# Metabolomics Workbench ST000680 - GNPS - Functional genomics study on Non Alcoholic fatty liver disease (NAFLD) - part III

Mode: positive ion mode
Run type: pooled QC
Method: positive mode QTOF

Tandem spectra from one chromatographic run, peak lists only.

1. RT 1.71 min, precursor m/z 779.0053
544.336 623
534.291 42
519.326 30
518.320 999
485.266 211
485.244 24
459.247 328
146.978 24
104.109 27

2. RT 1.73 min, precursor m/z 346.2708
329.261 249
329.233 125
329.198 83
329.108 125
329.085 249
329.003 999
311.252 121
302.020 119
286.162 77
279.273 153
279.221 76
252.997 218
214.049 234
174.988 424
167.112 118
98.985 215
97.064 45
59.061 70

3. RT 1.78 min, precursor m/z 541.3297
541.328 999
523.441 49
511.796 21
505.439 19
504.362 12
504.341 72
483.372 11
457.206 40
445.207 11
440.166 14
339.310 19
339.284 22
281.243 44
219.173 71
189.169 11
181.028 9
118.921 14
104.107 46

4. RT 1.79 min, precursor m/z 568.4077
568.414 163
510.355 999
509.272 32
492.350 30
184.073 196

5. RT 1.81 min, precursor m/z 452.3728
452.374 999
435.374 11
435.351 63
435.329 35
417.333 140
399.323 112
389.343 149
371.327 25
279.243 9
279.227 60
85.029 27
59.063 10

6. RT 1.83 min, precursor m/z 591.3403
591.340 999
589.530 29
574.412 97
573.445 191
573.389 22
573.359 22
560.314 22
560.289 36
556.449 21
555.419 36
537.415 28
533.352 112
533.331 30
511.421 27
343.169 22
279.225 30
277.226 25
59.061 46

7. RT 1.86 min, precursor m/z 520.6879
503.407 71
503.380 213
503.287 142
502.406 342
502.324 474
466.367 188
461.252 357
461.229 102
185.079 65
184.072 999
177.111 63
125.008 53
124.999 53
104.106 368

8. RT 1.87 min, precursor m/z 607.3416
590.458 170
590.422 131
589.385 78
572.428 330
549.369 999
549.322 176
548.382 176
522.360 987
487.306 71
451.159 68
327.222 330
326.213 126
325.202 58
301.139 75
279.225 72
185.071 58
184.079 73
184.069 245

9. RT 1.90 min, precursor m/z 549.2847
532.274 999
531.363 309
490.241 579
489.329 110
489.233 77
437.192 177
398.190 69
185.073 133
184.072 677
125.003 62
119.085 149
105.113 58
104.110 202
59.063 309

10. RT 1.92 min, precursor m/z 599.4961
599.490 518
512.360 24
510.356 22
319.193 999
59.062 55

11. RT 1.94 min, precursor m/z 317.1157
317.111 999
300.291 25
300.273 53
300.254 25
299.253 41
299.229 17
282.253 24
281.251 88
268.244 12
268.232 51
257.267 148
256.963 73
151.145 18
123.115 21
95.087 19
87.052 9
87.041 9
67.053 29

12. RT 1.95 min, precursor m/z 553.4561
536.407 995
535.428 331
500.376 160
497.345 319
493.216 477
419.201 440
273.075 118
184.071 999
88.111 605
59.062 271

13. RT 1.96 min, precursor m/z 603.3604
603.367 704
585.401 33
545.344 23
486.266 28
325.213 999
323.182 30
301.141 267

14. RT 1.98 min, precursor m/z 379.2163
362.209 76
320.196 87
319.195 999
250.085 298
232.076 236
204.079 51

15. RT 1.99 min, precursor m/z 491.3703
491.370 398
435.166 999
417.171 22
379.125 26
379.101 70
239.166 28
229.002 301
211.126 22
183.042 115
165.030 57
147.022 45
117.009 35

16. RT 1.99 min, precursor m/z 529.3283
529.330 999
512.429 16
512.179 16
499.806 57
492.347 87
490.780 43
473.117 60
330.219 13
329.214 25
329.197 36
301.141 17
251.124 27
240.098 7
162.947 15
133.090 8
104.107 56
89.063 11
86.101 7

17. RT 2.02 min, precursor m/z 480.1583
480.164 190
463.129 783
462.311 67
462.287 90
445.119 182
429.091 102
371.102 609
355.067 395
341.022 74
339.285 361
297.083 621
281.051 999
266.998 82
265.021 65
225.038 68
223.063 912
207.033 463
149.044 142

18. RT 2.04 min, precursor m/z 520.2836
520.282 167
503.328 32
503.255 999
447.192 242
369.176 48
313.123 135
227.044 21
184.077 51
175.014 36
171.114 26

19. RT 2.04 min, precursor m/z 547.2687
547.270 999
545.511 6
531.270 18
530.354 7
491.204 10
487.319 10
397.192 6
59.063 100

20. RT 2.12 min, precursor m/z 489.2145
489.219 655
433.154 999
377.093 779
321.029 255
244.997 26
241.060 26
147.022 90

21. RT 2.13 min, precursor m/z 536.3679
536.371 999
534.663 9
519.404 102
518.369 107
503.125 12
501.400 41
501.374 12
483.395 17
465.386 11
457.165 17
439.165 58
435.169 11
435.156 14
347.290 10
295.234 9
278.208 19
184.074 106
104.105 24

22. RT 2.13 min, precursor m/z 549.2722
532.278 999
531.275 53
489.219 33
412.186 47
398.203 87
397.201 31
308.122 23
264.132 43
263.126 57
133.065 42
120.089 74
119.086 209

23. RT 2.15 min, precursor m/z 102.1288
102.128 999
84.081 37
74.100 17
60.084 201
60.046 804
53.005 17

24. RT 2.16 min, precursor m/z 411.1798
411.184 999
369.128 52
369.109 156
304.689 378
133.137 94
133.089 156
133.065 845
111.042 85
83.053 49
82.944 49
59.059 125

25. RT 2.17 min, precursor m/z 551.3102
534.278 999
533.285 56
491.237 25
491.213 31
414.185 29
413.182 46
400.204 79
399.211 55
264.129 60
134.064 26
133.061 33
121.090 32
120.089 83
119.084 118

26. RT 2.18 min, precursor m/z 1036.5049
1036.506 422
548.298 473
547.267 25
531.273 999
411.179 37
397.202 61
119.086 33

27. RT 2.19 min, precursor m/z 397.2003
397.202 999
380.334 52
356.220 54
323.242 17
296.201 196
296.163 11
295.194 62
263.125 119
207.102 27
199.118 9
197.129 40
175.013 13
135.080 60
133.071 11
129.050 11
119.084 392
117.066 14
111.042 10

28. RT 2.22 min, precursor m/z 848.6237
848.630 999
831.601 29
830.571 18
830.529 15
807.669 69
788.550 29
788.480 36
788.401 17
570.229 102
569.218 85
554.245 29
553.258 22
551.444 73
551.417 14
548.304 21
531.255 29
487.223 13
318.291 27

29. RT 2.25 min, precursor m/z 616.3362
614.525 300
599.435 592
557.162 999
556.302 214
498.137 270
338.239 957
337.243 167
337.233 278
86.073 675

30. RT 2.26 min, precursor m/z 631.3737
631.368 999
613.505 58
590.408 29
573.450 28
573.412 202
571.302 28
546.368 97
546.341 189
487.287 35
487.272 39
418.268 24
417.266 64
353.202 22
301.218 48
263.126 25
221.145 23
101.110 166
59.069 27

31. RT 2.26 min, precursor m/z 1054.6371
1054.644 258
546.352 58
524.369 999
506.375 22
184.072 37
104.110 21

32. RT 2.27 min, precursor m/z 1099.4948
1099.490 310
1039.578 48
843.587 100
843.530 167
842.563 57
569.227 999
569.192 59
568.406 47
562.317 93
548.374 46
547.371 69
546.354 234
546.328 31
525.391 90
104.107 25

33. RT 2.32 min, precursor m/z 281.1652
281.166 287
263.238 38
207.095 201
206.108 22
206.088 106
205.087 33
151.028 999
150.026 669
149.023 472
122.033 57
121.024 23

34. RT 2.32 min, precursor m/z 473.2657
473.267 999
413.283 13
413.252 40
301.139 23
296.193 34
295.198 177
59.063 120

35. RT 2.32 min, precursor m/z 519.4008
519.399 999
501.397 38
501.367 23
484.371 45
475.390 44
475.356 22
460.283 51
460.250 44
459.203 54
459.176 29
442.318 14
395.270 27
382.318 33
331.296 19
321.241 24
301.208 18
195.101 19
159.061 13

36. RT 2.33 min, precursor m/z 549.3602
549.356 680
532.274 999
531.436 35
531.274 45
490.310 31
490.286 88
489.278 80
487.262 28
398.201 68
307.126 34
279.123 25
264.133 38
263.124 31
134.066 22
133.065 39
120.088 49
119.086 131

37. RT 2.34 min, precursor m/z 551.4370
551.435 455
534.320 141
534.292 999
534.261 113
507.367 28
506.350 82
313.205 43
309.116 64
295.192 645
279.122 92
185.080 116
184.075 357
120.087 40
119.088 140
59.062 85

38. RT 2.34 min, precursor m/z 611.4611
594.476 114
576.472 114
551.448 22
551.421 39
524.369 999
506.362 61
295.191 40
184.073 81

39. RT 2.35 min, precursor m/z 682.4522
682.452 275
665.441 28
664.266 38
622.401 27
622.339 999
622.257 34
605.203 80
562.370 38
554.333 922
546.361 47
543.341 31
506.296 64
503.252 79
487.272 24
459.222 46
262.073 48
203.010 35
104.105 66

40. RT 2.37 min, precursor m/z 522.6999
504.395 158
504.360 336
504.338 197
487.412 39
445.272 37
392.365 105
184.073 999
125.001 79
104.111 108
60.085 55

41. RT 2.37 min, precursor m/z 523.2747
523.275 999
506.371 139
506.355 186
505.409 171
357.304 10
281.244 34
223.173 23
185.072 10
184.073 145
104.109 23
59.070 12
59.062 54

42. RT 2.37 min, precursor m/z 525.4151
523.700 64
507.364 777
448.293 39
342.307 77
341.306 22
258.111 27
185.077 324
184.073 999
166.062 25
125.000 71
105.111 67
104.108 227
86.098 39

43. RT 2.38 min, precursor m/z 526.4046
524.703 74
508.367 999
449.289 56
343.313 57
186.076 376
185.076 476
184.074 998
125.000 60
105.111 91
104.108 248

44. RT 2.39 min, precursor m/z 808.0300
808.030 356
547.357 32
546.350 999
487.279 196

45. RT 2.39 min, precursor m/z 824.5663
824.573 999
720.299 49
617.204 30
546.354 874
487.273 183
465.237 60

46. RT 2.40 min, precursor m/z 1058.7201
1058.718 999
1048.767 7
1048.720 5
1047.738 229
966.625 8
895.405 5
797.042 7
785.471 9
546.349 37
525.367 13
524.372 60
506.347 8
487.276 5
184.074 5
104.106 6

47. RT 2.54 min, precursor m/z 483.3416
466.209 52
465.316 439
422.271 143
342.306 999
341.312 65
341.297 73
332.152 22
322.211 57
311.317 83
311.303 23
310.308 49
62.063 32

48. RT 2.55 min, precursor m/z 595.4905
595.485 999
578.485 221
577.483 934
577.409 47
560.485 203
560.461 66
559.466 398
541.465 79
535.370 67
535.258 45
435.350 219
405.367 93
391.368 57
391.350 48
375.361 47
315.239 60
279.230 105
185.121 76

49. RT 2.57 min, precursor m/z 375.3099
375.310 666
357.314 396
357.293 999
315.224 171
83.051 50

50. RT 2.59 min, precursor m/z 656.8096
656.809 154
654.329 82
640.308 47
639.310 999
638.310 40
637.304 453
583.246 332
582.251 54
582.230 41
581.243 129
527.187 51
526.184 48
525.182 34
338.028 22

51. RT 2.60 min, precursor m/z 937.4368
937.438 873
659.285 999
637.313 34
301.140 362

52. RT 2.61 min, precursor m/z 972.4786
972.477 237
654.328 294
638.307 38
637.303 999
581.241 151
525.175 26

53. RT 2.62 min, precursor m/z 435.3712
399.319 999
239.148 368

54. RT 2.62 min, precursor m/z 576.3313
576.326 999
558.472 347
531.301 187
531.272 833
462.357 101
426.360 62
411.184 122
397.205 133
307.112 76
279.153 56
278.219 45
277.209 44
263.134 60
237.159 41
235.149 61
133.069 62
119.090 47
119.083 150

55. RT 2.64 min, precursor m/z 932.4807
932.487 137
654.329 525
637.304 999
581.240 96

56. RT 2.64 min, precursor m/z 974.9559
974.956 812
966.444 54
659.286 762
654.330 224
640.320 24
639.308 45
638.306 90
637.305 999
581.244 145
525.182 28

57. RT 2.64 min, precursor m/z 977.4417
977.435 823
660.294 64
659.288 999

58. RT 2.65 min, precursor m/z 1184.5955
1184.599 519
654.333 27
637.307 63
548.299 133
531.273 999
411.180 26
397.198 51
119.085 25

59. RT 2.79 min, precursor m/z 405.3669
405.369 999
388.311 53
387.345 175
387.286 88
364.088 68
215.177 26
59.067 43
59.061 99

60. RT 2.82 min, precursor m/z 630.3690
613.400 77
598.455 57
595.495 38
595.143 38
570.256 93
532.392 36
531.278 999
527.224 45
496.173 52
467.368 59
411.174 95
397.198 147
263.124 82
133.064 45
119.087 278
100.112 253
99.090 58
83.087 51

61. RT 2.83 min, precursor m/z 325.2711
325.270 999
308.172 22
283.263 42
150.018 23
88.116 26
57.072 9

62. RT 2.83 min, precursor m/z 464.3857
464.383 999
447.354 367
447.127 138
429.103 90
333.275 159
184.087 59
109.100 68
88.114 163
59.063 17

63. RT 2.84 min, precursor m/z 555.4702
555.470 999
539.251 16
421.172 29
420.191 58
355.076 27
207.033 30
59.065 91

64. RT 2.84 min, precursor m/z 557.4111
557.417 999
548.918 267
548.898 139
540.396 49
540.276 362
540.252 884
539.435 130
497.359 47
484.187 251
437.250 44
436.778 44
357.351 53
341.783 52
231.078 85
175.016 51
160.080 93
159.085 181
59.063 54

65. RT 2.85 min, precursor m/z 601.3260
601.331 999
584.413 99
541.363 111
71.068 35
71.062 156

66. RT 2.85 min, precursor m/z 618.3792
618.375 999
616.421 19
558.369 18
531.264 53
339.244 45
338.254 9
338.236 16
337.240 54
184.073 10
88.113 201

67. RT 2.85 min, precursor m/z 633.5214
633.518 999
616.160 28
531.249 13
355.224 16
353.205 40
353.188 31
103.087 11
102.123 6
59.063 68

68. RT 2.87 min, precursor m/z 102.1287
102.129 999
84.083 17
60.083 225
60.047 727
58.069 17

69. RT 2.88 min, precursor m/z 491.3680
491.368 999
482.858 356
474.354 12
474.323 36
456.363 12
456.342 35
418.272 22
418.236 11
370.734 53
362.213 42
313.315 19
177.107 37
133.087 76
73.027 9
59.063 34

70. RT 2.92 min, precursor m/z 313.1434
295.197 33
263.237 31
239.065 22
205.085 435
149.023 999
137.132 34
121.032 32
91.056 848
65.040 35
59.053 52

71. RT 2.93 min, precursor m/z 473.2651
473.262 999
456.375 93
438.384 34
59.062 138

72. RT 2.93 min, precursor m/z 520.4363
503.414 911
503.395 999
503.297 137
502.406 182
485.402 287
485.378 313
467.391 859
375.325 79
309.277 107
281.051 306
279.224 271
242.284 221
240.161 126
223.168 364
205.158 116
187.146 83
163.152 104
95.087 79

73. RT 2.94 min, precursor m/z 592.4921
592.499 310
575.461 999
557.487 105
557.451 911
539.469 52
539.435 199
521.442 44
521.421 39
475.366 67
463.333 50
461.369 58
445.325 32
433.161 32
403.358 150
387.353 38
383.308 30
341.277 28

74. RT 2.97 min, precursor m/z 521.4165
504.432 187
504.417 999
504.399 420
503.416 539
485.384 183
467.412 179
459.382 178
391.349 575
281.052 278
280.239 69
239.158 257
59.071 96
